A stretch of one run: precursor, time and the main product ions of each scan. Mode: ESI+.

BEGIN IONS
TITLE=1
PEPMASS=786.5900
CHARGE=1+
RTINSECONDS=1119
768.675 13
730.662 6
487.332 17
431.266 6
300.259 41
298.206 4
282.251 100
265.227 5
247.207 5
END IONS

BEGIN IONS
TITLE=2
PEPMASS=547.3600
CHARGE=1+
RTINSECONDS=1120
529.446 6
505.069 5
488.303 25
487.297 100
END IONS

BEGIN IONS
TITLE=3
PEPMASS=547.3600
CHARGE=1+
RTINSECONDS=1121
529.715 8
488.322 32
487.244 100
432.277 7
END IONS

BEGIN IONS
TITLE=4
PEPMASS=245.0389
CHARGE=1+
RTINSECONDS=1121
227.022 10
217.078 63
189.209 30
182.089 100
181.144 6
175.133 33
163.089 19
161.190 38
147.137 31
135.107 18
133.174 28
121.132 21
END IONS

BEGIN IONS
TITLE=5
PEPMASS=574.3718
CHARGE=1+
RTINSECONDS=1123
487.302 32
431.239 89
398.845 4
375.175 100
374.342 4
319.110 6
252.239 5
210.916 4
128.101 4
END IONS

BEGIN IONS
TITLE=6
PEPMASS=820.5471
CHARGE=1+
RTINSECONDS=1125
431.239 16
375.176 100
319.112 20
END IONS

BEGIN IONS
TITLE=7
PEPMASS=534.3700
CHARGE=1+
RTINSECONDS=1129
489.331 67
488.350 100
487.335 10
433.288 12
432.278 24
431.281 6
END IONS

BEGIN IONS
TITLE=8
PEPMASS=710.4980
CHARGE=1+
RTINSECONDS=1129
431.236 29
413.010 4
376.169 4
375.174 54
360.027 4
323.246 5
224.203 100
208.769 4
188.877 5
END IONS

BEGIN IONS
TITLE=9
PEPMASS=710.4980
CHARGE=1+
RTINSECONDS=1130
487.274 64
431.195 11
224.159 100
END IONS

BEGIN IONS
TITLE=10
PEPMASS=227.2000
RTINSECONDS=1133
227.202 100
199.033 93
END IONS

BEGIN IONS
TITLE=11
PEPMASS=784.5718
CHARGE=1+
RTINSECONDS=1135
766.464 37
728.502 51
487.341 12
298.280 100
281.301 6
END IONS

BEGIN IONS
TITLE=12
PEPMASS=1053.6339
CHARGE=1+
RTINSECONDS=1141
1036.397 6
1035.728 13
1018.876 18
1002.564 6
997.447 100
995.626 54
981.780 12
922.353 10
684.721 15
585.499 27
567.179 38
531.186 25
509.443 27
340.292 5
331.039 6
292.181 8
END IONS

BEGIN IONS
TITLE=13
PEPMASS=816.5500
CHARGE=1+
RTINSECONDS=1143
806.752 46
800.499 31
799.636 69
798.837 100
781.565 28
760.698 49
758.732 61
746.531 21
744.875 37
741.372 37
731.519 23
724.195 42
716.562 34
697.467 30
687.141 21
599.254 26
573.882 62
547.511 34
489.435 47
487.360 30
433.294 72
432.399 81
431.354 94
429.251 24
330.154 22
312.197 46
193.108 40
185.074 31
END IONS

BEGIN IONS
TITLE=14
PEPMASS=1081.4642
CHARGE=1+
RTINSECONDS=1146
595.232 20
487.322 100
431.261 44
375.189 77
319.142 26
263.090 17
END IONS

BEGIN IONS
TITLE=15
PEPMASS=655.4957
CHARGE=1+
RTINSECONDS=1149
639.399 69
638.377 48
637.370 25
621.390 6
613.231 6
600.354 9
599.244 26
596.182 39
595.144 100
487.427 19
448.389 5
431.316 13
375.196 14
369.189 11
END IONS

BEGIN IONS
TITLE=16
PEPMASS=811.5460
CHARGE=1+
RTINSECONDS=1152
794.647 14
793.738 5
487.342 27
431.196 9
375.270 4
325.200 100
294.276 7
290.142 30
277.221 5
262.194 8
END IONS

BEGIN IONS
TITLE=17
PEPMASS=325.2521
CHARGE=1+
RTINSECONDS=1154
307.230 30
294.169 25
290.175 100
289.203 25
271.228 4
253.173 50
235.196 8
152.041 6
138.102 4
END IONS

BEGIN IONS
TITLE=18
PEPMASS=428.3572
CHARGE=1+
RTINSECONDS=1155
376.158 17
372.257 34
359.033 59
316.196 25
315.200 12
304.921 10
297.076 11
292.706 11
225.797 10
208.955 19
178.849 9
168.165 10
156.860 10
149.047 21
133.041 9
122.870 10
114.861 10
98.985 100
END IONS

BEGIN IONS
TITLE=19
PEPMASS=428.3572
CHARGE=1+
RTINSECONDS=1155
413.434 5
411.305 52
410.264 28
392.317 6
383.305 11
382.281 16
373.228 12
372.229 98
371.226 40
370.406 5
355.123 74
353.870 15
352.945 5
340.965 83
318.881 42
318.131 4
315.157 5
313.181 4
299.119 100
297.789 13
243.033 25
END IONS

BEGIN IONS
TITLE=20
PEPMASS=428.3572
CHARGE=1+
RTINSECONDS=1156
413.311 4
411.330 29
410.247 29
392.288 12
383.372 20
373.277 9
372.320 100
371.264 27
370.244 7
359.109 5
354.947 88
353.650 7
341.104 61
318.863 36
316.248 5
315.245 6
314.206 6
299.226 87
297.022 5
243.044 18
208.881 5
END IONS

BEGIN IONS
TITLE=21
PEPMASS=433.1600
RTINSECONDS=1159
377.808 5
377.136 100
376.169 27
321.011 11
279.134 9
223.045 4
END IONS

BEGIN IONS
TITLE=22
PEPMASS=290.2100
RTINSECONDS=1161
273.198 12
272.202 22
263.087 5
262.210 100
245.164 10
END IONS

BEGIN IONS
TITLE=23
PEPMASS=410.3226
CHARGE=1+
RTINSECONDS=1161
410.322 94
395.299 100
354.259 76
339.235 43
298.196 6
283.172 6
END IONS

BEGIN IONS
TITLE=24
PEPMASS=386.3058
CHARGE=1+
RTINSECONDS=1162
386.301 100
340.369 11
311.086 50
297.262 10
287.318 10
END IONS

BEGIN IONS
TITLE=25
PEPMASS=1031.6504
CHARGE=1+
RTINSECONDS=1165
1013.563 9
976.517 15
975.526 61
920.445 7
919.520 10
918.740 4
837.655 100
734.452 23
683.401 8
545.288 14
532.488 12
531.348 14
527.448 16
398.018 8
END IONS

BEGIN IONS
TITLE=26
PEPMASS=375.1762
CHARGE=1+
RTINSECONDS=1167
375.177 47
319.113 100
263.050 59
END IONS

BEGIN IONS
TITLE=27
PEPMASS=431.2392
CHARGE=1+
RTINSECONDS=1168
375.176 100
319.113 46
263.050 6
END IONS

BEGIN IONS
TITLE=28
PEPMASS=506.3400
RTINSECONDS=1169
489.308 97
450.194 12
433.245 100
432.241 23
377.182 56
376.180 40
375.178 5
263.045 5
END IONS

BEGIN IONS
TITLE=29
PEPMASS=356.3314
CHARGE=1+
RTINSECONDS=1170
320.259 66
287.010 10
286.013 100
285.013 40
268.003 6
END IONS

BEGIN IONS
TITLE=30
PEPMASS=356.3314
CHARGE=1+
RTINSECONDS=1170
339.332 8
338.322 7
320.359 100
314.214 5
300.244 5
282.313 6
269.085 17
268.009 30
267.094 22
266.284 4
END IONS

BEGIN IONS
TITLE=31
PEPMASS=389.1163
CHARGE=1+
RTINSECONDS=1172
375.181 40
333.138 100
332.134 47
175.015 39
119.087 38
96.019 31
END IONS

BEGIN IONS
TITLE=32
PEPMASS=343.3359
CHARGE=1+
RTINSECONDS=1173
320.110 28
319.384 29
267.026 64
255.726 33
249.015 100
244.788 27
233.039 56
202.806 28
120.940 31
116.030 23
116.023 25
91.861 29
END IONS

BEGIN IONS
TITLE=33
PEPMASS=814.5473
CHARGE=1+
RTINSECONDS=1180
799.384 11
797.540 100
796.375 11
779.634 47
770.520 11
769.372 16
758.355 25
743.388 12
733.505 15
729.558 14
712.543 13
699.564 14
658.316 20
642.226 16
629.807 50
624.363 11
589.563 17
517.306 47
515.394 22
510.762 16
487.413 36
454.340 15
431.415 26
428.212 15
407.302 11
369.362 12
260.274 15
184.034 12
END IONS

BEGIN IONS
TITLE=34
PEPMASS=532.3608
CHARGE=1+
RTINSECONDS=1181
532.361 6
487.302 45
431.239 100
375.176 93
END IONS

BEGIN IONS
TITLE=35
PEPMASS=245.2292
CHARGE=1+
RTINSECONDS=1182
217.171 38
203.164 36
189.145 88
177.222 12
175.105 100
165.210 4
163.195 57
161.140 100
151.200 5
149.105 43
147.122 82
137.094 8
135.116 23
133.075 52
121.085 27
119.104 21
105.108 4
END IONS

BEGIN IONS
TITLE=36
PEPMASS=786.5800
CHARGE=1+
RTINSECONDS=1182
579.435 6
573.373 5
546.587 6
522.775 5
431.236 8
376.177 9
375.178 6
356.159 5
326.151 7
321.997 5
245.223 7
240.856 5
236.226 5
184.075 100
152.992 5
138.096 5
90.996 6
END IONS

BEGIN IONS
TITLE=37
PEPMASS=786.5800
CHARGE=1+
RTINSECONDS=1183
786.572 6
768.592 100
767.957 22
766.923 6
730.640 15
489.313 12
488.435 22
487.435 7
300.341 28
299.235 47
298.251 38
282.331 9
281.351 8
280.315 8
END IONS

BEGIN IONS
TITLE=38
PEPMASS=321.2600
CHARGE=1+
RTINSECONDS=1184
304.215 4
303.275 48
285.276 10
265.998 4
265.072 100
264.135 28
263.212 6
END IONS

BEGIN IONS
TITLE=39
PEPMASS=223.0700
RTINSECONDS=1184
223.067 100
210.994 1
209.014 13
207.034 21
205.198 3
205.044 4
195.059 2
191.002 1
187.033 2
176.985 1
159.082 6
147.022 4
143.087 2
141.071 4
135.118 1
125.098 1
95.087 2
END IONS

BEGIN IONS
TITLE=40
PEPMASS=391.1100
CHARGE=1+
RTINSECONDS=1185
374.275 21
373.274 99
363.373 5
355.365 8
345.242 8
335.155 100
331.380 5
319.203 9
279.110 54
278.270 5
239.260 5
237.221 11
233.219 4
215.169 5
167.035 17
161.101 13
149.074 39
END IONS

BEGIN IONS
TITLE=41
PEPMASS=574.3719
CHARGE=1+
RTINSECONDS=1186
487.301 27
462.482 4
433.160 6
431.240 85
399.103 5
377.096 42
375.175 100
277.218 18
233.192 8
190.995 5
165.092 8
142.124 47
133.087 11
125.098 10
END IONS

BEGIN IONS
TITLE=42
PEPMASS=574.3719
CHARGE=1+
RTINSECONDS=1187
557.339 31
556.422 18
539.344 5
532.953 4
529.446 19
518.288 14
516.350 12
487.373 100
486.562 5
481.852 7
481.230 9
471.490 5
445.302 19
433.071 60
431.238 10
403.227 5
377.049 22
368.058 4
321.215 5
277.255 6
142.116 19
END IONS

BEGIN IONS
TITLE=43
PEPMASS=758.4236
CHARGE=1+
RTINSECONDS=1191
741.456 14
740.581 8
723.635 13
503.138 21
431.159 100
429.166 5
281.112 15
272.204 5
183.987 16
END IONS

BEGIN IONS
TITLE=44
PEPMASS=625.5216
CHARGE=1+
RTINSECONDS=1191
570.214 5
569.212 23
377.095 18
369.187 4
194.128 6
193.124 100
165.129 11
END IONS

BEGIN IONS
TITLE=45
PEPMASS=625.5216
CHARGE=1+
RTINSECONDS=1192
608.461 6
607.677 8
570.235 28
569.239 100
433.160 7
377.072 25
369.244 6
298.308 4
193.038 19
END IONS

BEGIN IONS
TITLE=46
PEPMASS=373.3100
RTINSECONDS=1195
359.235 4
357.969 5
357.155 100
356.166 10
355.300 39
345.329 6
341.174 5
337.267 7
327.347 13
317.181 12
269.147 6
217.172 19
216.075 7
188.234 7
172.198 15
135.094 5
END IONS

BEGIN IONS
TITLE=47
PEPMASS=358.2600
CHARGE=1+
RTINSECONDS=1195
358.259 100
236.943 23
221.046 27
200.947 24
159.068 22
149.177 22
116.054 80
105.064 27
END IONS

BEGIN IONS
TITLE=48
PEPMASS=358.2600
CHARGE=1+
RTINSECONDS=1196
342.110 12
341.158 31
340.268 46
320.232 14
315.385 4
313.242 19
309.207 100
303.065 7
301.766 4
297.353 5
295.288 5
284.264 11
270.074 6
267.982 7
266.269 20
265.150 6
234.226 5
152.115 8
138.085 5
111.007 6
END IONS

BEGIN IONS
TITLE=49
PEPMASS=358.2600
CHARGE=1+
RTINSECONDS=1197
342.306 5
341.305 58
340.351 42
328.088 9
326.361 4
313.297 17
309.229 100
308.202 6
303.083 11
299.368 6
298.342 8
295.227 8
284.337 7
275.184 6
270.079 5
266.296 21
259.274 5
228.255 5
191.150 24
156.186 5
135.015 4
END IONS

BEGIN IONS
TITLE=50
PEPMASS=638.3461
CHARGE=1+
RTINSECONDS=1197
582.252 100
581.248 14
526.188 28
525.186 11
394.093 7
393.090 7
337.027 4
END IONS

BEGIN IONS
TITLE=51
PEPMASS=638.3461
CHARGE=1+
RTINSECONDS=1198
621.295 22
583.272 5
582.274 100
581.331 12
END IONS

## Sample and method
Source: Mus musculus
Acquired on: LTQ Orbitrap Velos
Preparation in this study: Lipid extraction from about 2x10^5 dendritic cells; LC-MS in positive ion mode on an LTQ Orbitrap Velos.
Sample: treatment: West Nile virus wild type (WNV-NY); material: dendritic cells; time: 12 h; method: lipidomics, positive mode, LTQ Orbitrap Velos
Data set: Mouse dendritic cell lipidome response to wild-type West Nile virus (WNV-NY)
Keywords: omics, proteomics, West Nile virus
Accession: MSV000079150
